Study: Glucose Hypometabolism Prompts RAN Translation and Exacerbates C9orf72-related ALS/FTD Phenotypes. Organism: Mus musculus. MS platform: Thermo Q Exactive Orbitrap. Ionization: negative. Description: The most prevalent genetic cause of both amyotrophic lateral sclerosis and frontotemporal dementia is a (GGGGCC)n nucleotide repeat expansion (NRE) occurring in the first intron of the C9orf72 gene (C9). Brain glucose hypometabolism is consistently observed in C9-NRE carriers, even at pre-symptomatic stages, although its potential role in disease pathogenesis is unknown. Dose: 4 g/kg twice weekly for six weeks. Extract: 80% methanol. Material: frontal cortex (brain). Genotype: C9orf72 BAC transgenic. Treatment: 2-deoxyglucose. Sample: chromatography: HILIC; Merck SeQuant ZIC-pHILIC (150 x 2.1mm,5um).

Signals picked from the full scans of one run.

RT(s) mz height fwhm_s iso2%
25 89.024 1.1e6 12 -
38 89.024 9.5e5 10 -
57 89.024 1.0e6 15 -
64 155.002 8.5e5 22 -
66 89.024 1.1e6 7 -
79 89.024 9.0e5 7 -
86 155.002 8.3e5 10 -
88 89.024 8.9e5 10 -
93 155.002 8.2e5 7 -
94 89.024 1.1e6 16 -
94 88.004 5.4e5 52 -
110 89.024 1.2e6 6 -
110 155.002 8.2e5 22 -
110 101.024 4.4e5 248 -
125 89.024 1.0e6 5 -
128 168.989 1.7e6 8 -
129 212.979 1.4e6 8 -
137 170.833 3.7e5 74 52
139 89.024 1.0e6 5 -
141 155.002 7.8e5 9 -
145 89.024 9.5e5 14 -
150 157.123 6.9e5 14 -
152 155.002 7.5e5 10 -
156 88.004 5.0e5 56 -
171 89.024 9.5e5 8 -
172 242.176 4.2e5 5 -
173 514.284 1.0e6 9 4
176 155.002 7.5e5 17 -
185 155.002 7.3e5 5 -
188 89.024 1.0e6 10 -
195 113.016 4.9e5 11 -
198 112.985 1.3e8 20 -
198 226.978 3.9e6 12 1
198 174.986 8.5e5 26 -
198 172.991 4.6e5 14 -
198 194.988 4.1e5 16 -
199 89.024 1.0e6 12 -
199 88.004 4.8e5 11 -
202 113.018 4.0e5 15 -
207 155.002 7.8e5 52 -
207 121.041 4.4e5 20 -
222 89.024 9.1e5 12 -
222 137.024 6.8e5 17 -
234 89.024 9.3e5 12 -
237 188.986 3.8e5 12 3
248 155.002 7.5e5 18 -
249 131.071 4.7e5 22 -
256 89.024 8.2e5 9 -
259 155.002 7.4e5 7 -
271 89.024 8.3e5 11 -
280 111.020 7.3e6 13 1
283 205.071 1.2e6 13 1
287 89.024 8.8e5 8 -
288 233.103 9.4e5 13 -
290 88.004 4.9e5 88 -
294 155.002 8.0e5 32 -
304 112.051 6.1e5 8 -
307 129.019 4.4e5 6 -
307 637.159 4.3e5 21 9
308 541.171 6.2e6 21 -
308 540.175 1.5e6 21 -
310 302.066 9.8e6 19 32
310 141.017 4.3e6 312 -
310 457.151 9.7e5 12 5
310 312.095 5.3e5 15 -
311 326.110 9.3e7 17 2
311 134.047 3.2e7 19 -
311 266.089 1.7e7 17 1
311 533.186 3.0e6 15 5
311 329.085 3.0e6 21 -
311 135.044 6.0e5 18 -
311 408.113 3.5e5 24 -
312 190.054 4.3e6 14 5
312 542.175 1.4e6 21 -
312 348.092 7.2e5 19 -
312 808.268 3.8e5 18 -
313 88.004 5.9e5 30 -
316 178.051 4.6e5 14 -
318 117.056 2.2e6 13 -
318 112.985 1.4e6 123 -
333 89.024 1.0e6 28 -
333 88.004 5.3e5 22 -
339 112.052 5.3e6 13 -
350 118.918 3.6e5 14 -
351 89.024 1.0e6 12 -
352 155.002 9.4e5 58 -
356 243.062 1.7e7 14 1
356 279.039 6.0e6 11 31
356 303.083 4.3e6 14 2
356 306.058 3.0e6 15 2
356 111.020 1.1e6 18 -
356 487.131 7.9e5 10 4
356 495.117 5.8e5 10 4
357 89.024 1.0e6 8 -
357 155.002 9.9e5 8 -
357 325.065 6.8e5 15 -
366 151.061 1.1e6 14 -
367 379.100 4.3e5 11 -
370 155.002 1.1e6 10 -
370 88.004 4.9e5 40 -
374 135.031 2.5e7 13 -
374 293.051 1.4e6 13 -
374 217.034 5.1e5 20 -
374 147.030 4.0e5 82 -
374 136.028 3.6e5 13 6
376 192.033 1.0e6 11 5
377 155.002 1.1e6 8 -
389 89.024 1.1e6 9 -
396 192.033 8.2e5 13 -
397 164.071 7.4e6 14 -
397 89.024 1.2e6 6 -
401 103.040 5.8e5 15 -
408 88.004 5.2e5 35 -
408 101.024 4.4e5 104 -
410 130.087 1.3e7 14 -
410 131.090 8.5e5 12 -
415 118.918 7.1e5 17 -
416 194.906 4.3e5 17 -
418 349.076 4.9e5 23 -
418 132.012 3.9e5 12 -
420 330.069 8.4e5 13 3
420 303.050 6.0e5 16 30
423 267.073 3.1e7 13 1
423 535.154 2.0e6 11 4
423 557.135 5.1e5 15 5
424 486.184 7.8e5 10 5
424 281.099 6.1e5 11 -
426 218.103 1.1e7 11 1
426 437.214 1.0e6 8 4
426 309.112 5.3e5 10 5
427 410.130 8.4e5 12 -
427 392.120 7.1e5 13 4
428 112.051 5.2e5 77 -
431 89.024 1.4e6 17 -
431 131.090 4.0e5 12 -
432 191.078 1.4e6 12 -
436 89.024 1.4e6 10 -
437 88.004 5.0e5 23 -
438 226.996 3.1e6 43 33
438 254.015 2.0e6 43 2
438 233.030 1.4e6 86 -
438 142.998 6.1e5 13 -
438 208.986 5.3e5 42 36
438 236.005 5.3e5 43 -
439 129.019 1.6e6 49 -
439 173.009 1.6e6 44 -
439 130.051 7.9e5 13 -
439 111.009 5.3e5 46 -
441 190.035 5.7e5 42 -
447 89.024 1.5e6 19 -
448 166.018 3.8e6 13 4
450 274.981 5.0e5 14 34
452 103.040 1.9e6 5 -
452 242.078 7.6e5 13 -
452 142.998 5.3e5 24 -
454 203.082 1.1e6 14 -
455 165.077 1.8e6 13 1
455 181.050 1.2e6 12 -
456 148.044 3.3e6 13 5
457 103.040 3.2e6 11 1
463 243.062 4.7e5 14 -
464 89.024 2.7e6 4 -
464 178.018 6.8e5 11 4
466 155.002 2.0e6 101 -
466 160.061 7.2e5 9 -
466 101.024 4.8e5 44 -
468 239.066 8.4e5 12 31
469 263.111 5.2e6 12 1
469 203.090 1.8e6 12 -
469 143.057 1.4e6 12 1
469 266.085 6.1e5 10 -
469 131.057 6.0e5 12 -
471 89.024 7.6e7 5 -
474 288.986 1.7e6 21 -
474 293.121 1.1e6 11 -
474 270.975 8.2e5 22 -
474 287.989 4.5e5 19 -
475 89.024 3.4e8 5 -
477 187.042 7.5e7 15 1
477 186.045 2.0e7 15 25
477 221.012 2.0e6 11 -
477 89.046 1.1e6 8 -
478 201.038 1.1e6 10 -
478 247.013 4.1e5 17 -
480 89.024 4.9e8 9 1
480 90.027 1.8e7 16 1
480 179.056 2.7e6 11 1
480 141.017 2.3e6 10 -
480 115.021 6.3e5 18 -
480 125.001 4.4e5 16 -
481 87.009 1.1e6 29 -
481 130.087 6.9e5 22 -
482 89.046 2.1e6 6 -
483 171.027 1.3e6 18 -
483 103.040 1.2e6 28 -
485 89.047 1.2e6 7 -
486 114.056 7.6e5 5 -
487 89.047 1.5e6 7 -
487 259.059 4.2e5 17 -
488 116.072 5.3e6 13 -
488 142.998 4.0e5 13 -
489 101.024 6.4e5 28 -
491 89.024 2.4e8 6 -
492 114.056 2.5e6 11 -
492 335.143 9.9e5 11 -
493 282.084 2.1e6 14 -
495 89.047 6.4e5 13 -
497 217.083 9.0e5 10 -
497 112.986 7.1e5 13 -
497 147.030 5.6e5 76 -
497 116.035 4.1e5 197 -
498 151.061 1.1e6 13 -
499 141.017 4.3e6 41 1
499 222.134 1.5e6 16 -
500 89.024 1.0e8 5 -
500 103.040 6.1e5 29 -
501 119.035 5.8e6 39 -
501 114.056 8.1e5 8 -
501 130.087 7.4e5 11 -
503 89.024 1.0e8 11 -
503 303.060 6.1e5 15 -
504 151.026 2.6e7 17 1
504 217.003 1.6e6 173 2
504 152.002 1.5e6 12 4
504 152.023 4.0e5 16 -
505 128.035 2.1e7 12 1
505 320.062 2.8e6 11 2
505 302.051 1.7e6 11 -
505 280.068 1.6e6 10 -
505 142.998 6.3e5 19 -
505 201.025 4.9e5 79 -
506 111.020 3.9e5 89 -
507 90.028 2.6e6 11 -
507 352.124 7.1e5 17 -
507 169.017 5.9e5 8 5
507 302.000 4.2e5 13 6
509 155.009 1.0e6 5 -
510 146.082 4.0e5 5 -
511 89.024 5.6e7 11 -
511 155.002 2.2e6 40 -
512 254.015 4.5e6 10 2
512 214.022 8.8e5 13 -
512 111.020 6.3e5 17 -
514 220.119 1.5e6 10 -
514 286.078 9.4e5 10 -
515 146.082 5.7e5 7 -
515 283.078 5.4e5 13 -
516 223.082 1.6e6 9 -
516 101.024 7.9e5 24 -
516 142.998 6.6e5 11 -
516 205.071 5.0e5 7 -
517 222.134 4.7e6 7 1
517 190.035 6.1e5 24 -
517 281.107 5.0e5 5 7
518 208.119 1.9e6 7 -
518 187.072 1.0e6 10 -
518 130.087 6.9e5 18 -
518 91.003 5.8e5 5 -
518 194.103 3.5e5 7 -
520 89.024 4.5e7 17 -
521 87.009 6.6e5 163 -
522 105.019 1.1e6 21 -
522 112.986 7.5e5 40 -
523 254.015 4.9e6 15 2
523 236.004 1.5e6 21 2
523 202.987 5.4e5 19 -
523 88.004 5.1e5 125 -
525 91.003 1.1e6 6 -
525 235.953 4.2e5 17 -
526 180.066 2.6e6 14 -
526 127.001 1.1e6 19 -
526 140.986 3.9e5 22 -
529 146.046 1.6e6 13 -
531 144.030 3.8e5 15 -
532 90.028 9.3e5 6 -
533 226.996 2.0e6 48 33
537 185.022 5.1e6 9 1
537 377.049 1.3e6 8 3
537 203.019 8.6e5 13 -
537 358.987 4.8e5 8 4
542 189.040 1.7e6 11 -
542 157.036 4.3e5 6 -
543 89.024 2.4e7 8 -
546 181.072 1.4e6 15 1
546 376.933 7.1e5 17 15
547 124.991 2.8e7 14 5
547 317.018 2.8e6 15 4
547 298.956 1.8e6 15 -
547 157.036 5.4e5 11 -
547 299.007 5.2e5 17 4
551 159.030 3.7e5 13 -
552 89.024 1.9e7 10 -
555 75.009 4.3e5 76 -
556 171.066 4.3e5 15 -
557 126.905 2.4e6 15 -
557 318.932 5.6e5 17 -
561 208.934 4.4e5 18 -
564 172.958 1.9e6 20 -
564 232.979 5.5e5 18 -
564 189.004 4.5e5 15 4
565 326.961 5.4e5 6 -
566 152.996 2.5e6 10 -
566 345.022 8.0e5 9 -
568 196.028 1.8e6 11 4
568 239.077 5.0e5 22 -
569 88.040 1.7e6 4 -
569 236.005 5.6e5 17 -
570 155.002 2.8e6 49 -
570 112.051 6.9e5 70 -
570 179.056 3.6e5 19 -
571 129.019 2.1e6 93 -
571 142.998 5.9e5 17 -
572 252.066 5.8e5 12 5
574 316.116 1.2e7 12 2
574 242.080 2.2e6 12 1
574 239.115 6.6e5 11 -
575 132.030 1.3e6 10 -
575 181.029 9.6e5 12 6
575 130.051 5.1e5 10 -
575 343.050 4.1e5 14 -
576 88.040 2.8e7 5 -
576 387.165 4.3e6 10 2
577 130.057 4.3e5 6 -
578 212.065 6.9e5 22 -
578 189.088 4.0e5 12 -
580 130.062 7.1e7 12 -
580 88.040 3.5e7 11 -
580 261.131 5.5e6 10 1
580 392.201 2.0e6 10 2
580 89.043 1.2e6 10 -
580 131.059 7.6e5 12 -
580 654.339 5.2e5 10 7
580 112.985 5.2e5 35 -
580 523.270 3.8e5 8 -
581 105.019 1.3e6 10 -
582 283.113 1.1e6 25 -
582 304.078 5.7e5 16 -
583 294.993 4.4e5 18 -
583 253.130 3.8e5 10 -
584 112.051 5.4e6 47 -
586 127.051 1.1e6 12 -
588 89.024 1.2e7 13 -
588 142.998 1.1e6 11 -
588 139.984 7.0e5 11 -
588 309.094 4.7e5 11 -
588 208.986 4.6e5 44 33
589 173.009 2.2e6 17 2
589 292.067 2.1e6 10 -
589 126.031 4.1e5 62 -
589 161.056 4.0e5 10 -
589 189.040 3.6e5 10 -
590 118.051 2.3e7 10 1
590 310.078 3.6e6 10 2
590 99.009 6.3e5 33 -
590 298.114 6.0e5 10 -
592 129.019 2.3e6 43 -
592 226.996 1.8e6 25 32
593 292.016 1.6e6 10 -
594 154.062 3.0e6 17 -
594 254.015 1.6e6 23 2
595 155.001 3.1e6 38 -
595 131.046 5.8e5 12 -
595 133.050 3.6e5 10 -
596 130.087 6.9e5 85 -
598 135.030 2.4e7 11 1
599 327.056 2.3e6 10 3
599 308.995 1.3e6 11 -
603 287.052 2.0e6 10 2
603 172.958 1.3e6 17 -
603 232.979 3.9e5 18 -
604 245.043 5.0e6 10 2
604 117.019 7.7e5 289 -
604 209.030 5.0e5 29 -
604 94.980 4.0e5 40 -
604 189.004 3.7e5 17 -
605 89.024 1.1e7 19 -
606 319.027 6.0e5 7 6
607 297.972 1.5e6 6 -
607 401.129 4.1e5 12 -
609 466.123 1.2e6 7 -
609 337.089 7.7e5 11 -
610 127.051 1.8e6 5 -
610 167.021 9.6e5 11 -
610 319.078 8.0e5 11 -
611 102.056 8.1e6 5 -
611 292.036 5.5e5 12 -
611 79.957 4.5e5 5 -
612 227.065 3.6e5 14 -
613 124.043 1.0e6 15 -
613 291.131 5.9e5 11 -
615 145.062 1.1e8 12 1
615 146.065 6.3e6 12 -
615 127.051 3.3e6 6 -
615 124.002 1.6e6 15 -
615 124.001 7.8e5 15 -
615 292.058 4.0e5 15 -
616 270.076 2.3e6 13 5
616 298.023 1.1e6 27 7
616 146.059 8.1e5 13 -
616 112.985 4.6e5 17 -
